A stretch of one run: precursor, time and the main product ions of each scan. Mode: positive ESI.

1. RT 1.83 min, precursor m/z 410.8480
productMz <- c(55.9431, 61.9967, 64.9978, 91.0675, 122.9247, 132.0175, 195.9699, 231.7648, 239.0615, 240.0494, 249.0446, 263.0612, 275.0610, 305.0719, 365.0925, 383.1043, 383.7618)
int <- c(3, 3, 3, 3, 12, 3, 4, 3, 4, 4, 25, 33, 100, 8, 7, 5, 4)

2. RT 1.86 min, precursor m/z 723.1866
productMz <- c(69.9388, 243.0193, 253.8174, 261.0273, 279.0390, 291.0380, 321.0485, 333.0486, 351.0592, 381.0695, 399.0808, 441.0912, 457.4537)
int <- c(4, 6, 5, 47, 27, 14, 38, 7, 20, 40, 61, 100, 5)

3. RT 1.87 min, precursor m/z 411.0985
productMz <- c(82.8672, 143.0190, 155.0197, 161.0295, 173.0295, 185.0292, 189.0238, 203.0395, 212.8524, 215.0389, 227.0398, 231.0346, 245.0505, 249.0447, 257.0499, 263.0609, 275.0612, 293.0714, 294.1123, 303.9478, 305.0720, 335.0820, 337.3054, 365.0913, 411.0949)
int <- c(2, 3, 2, 4, 4, 5, 3, 2, 2, 2, 5, 4, 100, 9, 6, 13, 14, 3, 3, 2, 7, 3, 3, 5, 2)

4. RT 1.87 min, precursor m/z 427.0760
productMz <- c(63.0615, 66.9227, 98.9764, 158.9965, 170.9964, 173.0115, 177.0070, 182.9960, 189.0075, 201.0067, 205.0020, 219.0182, 231.0185, 237.0277, 243.0175, 261.0280, 265.0226, 273.0279, 279.0388, 283.0346, 291.0385, 321.0492, 321.0844, 333.0483, 351.0602, 381.0694, 399.0812, 427.0762)
int <- c(2, 2, 3, 5, 9, 2, 5, 4, 13, 11, 3, 13, 4, 7, 18, 100, 14, 7, 49, 3, 17, 27, 4, 3, 5, 4, 4, 12)

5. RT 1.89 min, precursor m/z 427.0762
productMz <- c(86.0960, 158.9960, 163.0182, 170.9966, 177.0073, 189.0072, 201.0064, 219.0182, 231.0183, 237.0281, 243.0179, 247.0123, 255.0383, 261.0280, 265.0232, 273.0285, 279.0385, 291.0402, 321.0486, 351.0596, 352.3705, 399.0820, 427.0794)
int <- c(3, 4, 3, 8, 5, 11, 13, 10, 4, 7, 18, 5, 4, 100, 11, 6, 46, 14, 32, 4, 3, 5, 18)

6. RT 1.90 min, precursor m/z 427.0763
productMz <- c(82.9272, 98.9758, 170.9968, 177.0066, 189.0070, 201.0072, 219.0180, 228.1203, 232.0628, 237.0275, 243.0179, 261.0283, 265.0238, 273.0281, 279.0386, 283.0315, 291.0392, 321.0490, 337.2878, 337.3219, 399.0800, 427.0751)
int <- c(5, 6, 9, 9, 11, 17, 9, 6, 5, 9, 24, 100, 18, 10, 69, 7, 16, 31, 8, 8, 12, 20)

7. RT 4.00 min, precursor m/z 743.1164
productMz <- c(82.8764, 101.1245, 262.9548, 273.0296, 280.9653, 297.0289, 298.9759, 321.0266, 333.0278, 337.0578, 363.0402, 381.0508, 399.0633, 400.9852, 417.0173, 418.9962, 435.0243, 442.9977, 461.0065, 479.0157, 517.1043, 535.1129, 547.3982, 597.0582, 597.1471, 615.0685, 715.7341, 743.1140)
int <- c(3, 3, 4, 4, 6, 6, 7, 4, 3, 4, 9, 8, 4, 20, 11, 13, 5, 8, 49, 31, 5, 9, 4, 100, 6, 18, 4, 31)

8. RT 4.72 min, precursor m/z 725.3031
productMz <- c(135.9181, 166.0863, 182.0812, 194.0811, 204.0653, 212.0710, 212.0916, 218.9942, 295.1158, 301.1173, 319.1278, 325.1185, 333.1455, 345.1307, 357.1443, 379.9202, 438.4261, 508.2046)
int <- c(2, 6, 8, 40, 67, 5, 100, 3, 2, 5, 9, 17, 6, 3, 17, 3, 3, 3)

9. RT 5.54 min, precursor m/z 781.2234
productMz <- c(58.0493, 60.9792, 81.0798, 110.1401, 137.1298, 160.8735, 245.0911, 301.0970, 381.0477, 438.2483, 445.1170, 463.1272, 541.0790, 589.1597, 607.1694, 649.2156, 757.7531)
int <- c(3, 3, 3, 3, 3, 4, 3, 5, 4, 4, 10, 14, 4, 37, 100, 4, 4)

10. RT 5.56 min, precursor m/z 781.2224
productMz <- c(213.8260, 311.0510, 390.7238, 445.1179, 463.1279, 589.1594, 607.1698)
int <- c(9, 7, 9, 11, 12, 28, 100)

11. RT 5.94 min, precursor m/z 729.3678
productMz <- c(90.0829, 190.9533, 201.8263, 469.2056, 501.2330, 573.4625, 729.3663)
int <- c(2, 2, 2, 16, 17, 2, 100)

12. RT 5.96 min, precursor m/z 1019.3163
productMz <- c(78.0351, 323.0520, 330.6776, 444.4366, 449.9548, 645.1821, 646.1867, 647.1945, 1019.3179)
int <- c(7, 80, 8, 9, 9, 48, 70, 100, 66)

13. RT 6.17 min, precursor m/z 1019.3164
productMz <- c(203.9261, 323.0522, 337.3779, 337.4128, 559.5993, 645.1767, 745.8602, 757.1096, 763.2109, 1019.3148)
int <- c(5, 53, 8, 10, 5, 100, 5, 6, 6, 79)

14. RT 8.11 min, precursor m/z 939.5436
productMz <- c(497.1860, 524.1697, 556.1950, 557.1964, 569.2050, 574.2075, 587.2164, 597.2088, 600.1869, 629.2237, 659.3603, 661.2505, 683.3546)
int <- c(1, 1, 100, 2, 5, 4, 3, 3, 1, 99, 2, 14, 1)

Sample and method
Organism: Hemigraphis
Acquired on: Orbitrap Fusion
Study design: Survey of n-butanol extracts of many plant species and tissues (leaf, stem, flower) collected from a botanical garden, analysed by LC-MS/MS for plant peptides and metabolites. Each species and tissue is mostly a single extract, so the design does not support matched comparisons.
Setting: botanical garden, adult live plants
Material: leaf
Data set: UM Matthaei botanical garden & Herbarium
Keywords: Plant peptides
Repository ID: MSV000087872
